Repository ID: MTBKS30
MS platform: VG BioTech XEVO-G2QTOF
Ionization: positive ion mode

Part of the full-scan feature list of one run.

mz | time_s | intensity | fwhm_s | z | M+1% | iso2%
97.968 | 15 | 4.2e1 | 6 | - | - | -
142.122 | 63 | 1.2e2 | 3 | - | - | -
82.028 | 80 | 1.6e2 | 3 | - | - | -
84.046 | 85 | 9.3e1 | 5 | - | - | -
93.068 | 107 | 7.3e1 | 4 | - | - | -
121.064 | 108 | 1.3e3 | 7 | - | - | -
77.039 | 108 | 9.5e1 | 2 | - | - | -
91.054 | 109 | 8.8e1 | 6 | - | - | -
82.063 | 111 | 5.2e1 | 5 | - | - | -
140.106 | 114 | 3.4e2 | 5 | - | - | -
200.164 | 114 | 1.0e2 | 3 | - | - | -
82.065 | 115 | 1.2e2 | 3 | - | - | -
119.053 | 122 | 1.3e2 | 2 | - | - | -
119.047 | 123 | 1.7e2 | 3 | - | - | -
168.108 | 123 | 2.5e1 | 3 | - | - | -
151.075 | 123 | 8.6e2 | 3 | 1 | 18 | -
163.040 | 130 | 1.6e2 | 2 | - | - | -
135.043 | 132 | 3.8e1 | 3 | - | - | -
135.043 | 160 | 1.0e2 | 4 | - | - | -
163.038 | 162 | 1.7e3 | 4 | 1 | 8 | -
447.118 | 173 | 1.6e2 | 2 | - | - | -
693.199 | 174 | 3.8e1 | 4 | - | - | -
91.053 | 182 | 4.0e1 | 4 | - | - | -
135.043 | 184 | 2.4e2 | 4 | - | - | -
145.027 | 184 | 2.4e2 | 3 | - | - | -
164.041 | 185 | 2.3e2 | 4 | - | - | -
145.077 | 220 | 8.1e1 | 2 | - | - | -
153.017 | 235 | 2.2e2 | 5 | - | - | -
257.037 | 235 | 1.1e2 | 5 | - | - | -
303.051 | 235 | 3.1e3 | 5 | 1 | 21 | -
287.054 | 246 | 1.1e3 | 5 | 1 | 18 | -
288.065 | 247 | 6.7e1 | 2 | - | - | -
287.056 | 252 | 2.5e3 | 4 | - | - | -
153.015 | 253 | 1.6e2 | 4 | - | - | -
572.275 | 275 | 6.7e2 | 8 | - | - | -
422.187 | 275 | 1.9e2 | 7 | - | - | -
415.224 | 275 | 1.3e2 | 5 | - | - | -
590.277 | 276 | 6.2e3 | 4 | 1 | 40 | 15
265.157 | 276 | 7.8e2 | 3 | - | - | -
404.188 | 276 | 7.2e2 | 4 | - | - | -
171.080 | 276 | 4.3e2 | 3 | - | - | -
123.080 | 276 | 2.0e2 | 4 | - | - | -
161.096 | 276 | 1.2e2 | 5 | - | - | -
169.085 | 277 | 5.8e2 | 6 | - | - | -
573.274 | 277 | 2.3e2 | 6 | - | - | -
122.026 | 277 | 1.1e2 | 5 | - | - | -
415.209 | 277 | 1.1e2 | 5 | - | - | -
147.081 | 277 | 5.3e1 | 5 | - | - | -
131.083 | 278 | 2.5e1 | 5 | - | - | -
137.097 | 291 | 8.4e1 | 4 | - | - | -
175.152 | 291 | 1.4e2 | 3 | - | - | -
121.102 | 291 | 4.3e1 | 6 | - | - | -
109.102 | 292 | 2.4e2 | 5 | - | - | -
121.097 | 292 | 7.9e1 | 4 | - | - | -
95.082 | 292 | 3.9e1 | 9 | - | - | -
135.116 | 293 | 4.5e2 | 3 | - | - | -
119.085 | 293 | 2.2e2 | 4 | - | - | -
95.086 | 293 | 1.1e2 | 3 | - | - | -
122.026 | 315 | 7.5e2 | 3 | - | - | -
422.197 | 316 | 8.7e2 | 3 | - | - | -
284.171 | 316 | 3.4e1 | 3 | - | - | -
123.083 | 318 | 5.8e1 | 4 | - | - | -
123.079 | 325 | 2.6e2 | 9 | - | - | -
125.095 | 326 | 1.1e2 | 12 | - | - | -
467.256 | 328 | 6.3e1 | 10 | - | - | -
169.085 | 331 | 1.2e3 | 9 | 1 | 6 | -
449.235 | 331 | 2.1e2 | 10 | - | - | -
169.085 | 349 | 1.4e3 | 4 | - | - | -
123.079 | 354 | 2.5e2 | 5 | - | - | -
107.083 | 356 | 2.5e1 | 11 | - | - | -
551.243 | 373 | 8.4e1 | 3 | - | - | -
405.270 | 402 | 1.3e2 | 3 | - | - | -
169.085 | 413 | 1.2e3 | 3 | - | - | -
265.156 | 413 | 8.3e2 | 3 | - | - | -
433.226 | 414 | 9.5e1 | 4 | - | - | -
173.097 | 414 | 2.2e1 | 3 | - | - | -
435.267 | 458 | 4.0e1 | 3 | - | - | -
607.256 | 648 | 2.5e2 | 2 | - | - | -
609.263 | 648 | 6.0e1 | 2 | - | - | -
224.167 | 670 | 2.0e2 | 5 | - | - | -
149.931 | 703 | 1.7e2 | 6 | - | - | -
106.905 | 706 | 5.7e1 | 6 | - | - | -
147.931 | 707 | 1.3e2 | 5 | - | - | -
149.930 | 716 | 1.7e2 | 5 | - | - | -
141.960 | 723 | 1.1e2 | 3 | - | - | -
147.935 | 728 | 7.8e1 | 6 | - | - | -
147.929 | 736 | 1.5e2 | 4 | - | - | -
224.155 | 739 | 5.6e1 | 5 | - | - | -
149.930 | 742 | 1.3e2 | 6 | - | - | -
97.968 | 746 | 1.2e2 | 9 | - | - | -
141.963 | 748 | 1.7e2 | 8 | - | - | -
224.166 | 756 | 1.6e2 | 9 | - | - | -
97.967 | 759 | 9.9e1 | 9 | - | - | -
97.969 | 783 | 6.2e1 | 10 | - | - | -
141.962 | 803 | 5.0e1 | 7 | - | - | -
141.956 | 805 | 5.8e1 | 8 | - | - | -
97.969 | 809 | 1.1e2 | 6 | - | - | -
95.975 | 816 | 2.0e1 | 4 | - | - | -
141.958 | 819 | 8.4e1 | 4 | - | - | -
97.973 | 825 | 6.5e1 | 4 | - | - | -
97.965 | 825 | 1.2e2 | 3 | - | - | -
97.969 | 827 | 1.3e2 | 2 | - | - | -
141.960 | 840 | 1.1e2 | 2 | - | - | -
141.959 | 846 | 7.2e1 | 3 | - | - | -
97.969 | 854 | 8.7e1 | 2 | - | - | -
141.956 | 859 | 1.0e2 | 4 | - | - | -
97.966 | 869 | 8.2e1 | 5 | - | - | -
141.957 | 875 | 3.7e1 | 2 | - | - | -
97.967 | 876 | 7.4e1 | 7 | - | - | -
97.972 | 877 | 8.3e1 | 3 | - | - | -
141.960 | 882 | 5.8e1 | 6 | - | - | -
97.972 | 892 | 6.8e1 | 4 | - | - | -
141.957 | 894 | 1.1e2 | 2 | - | - | -
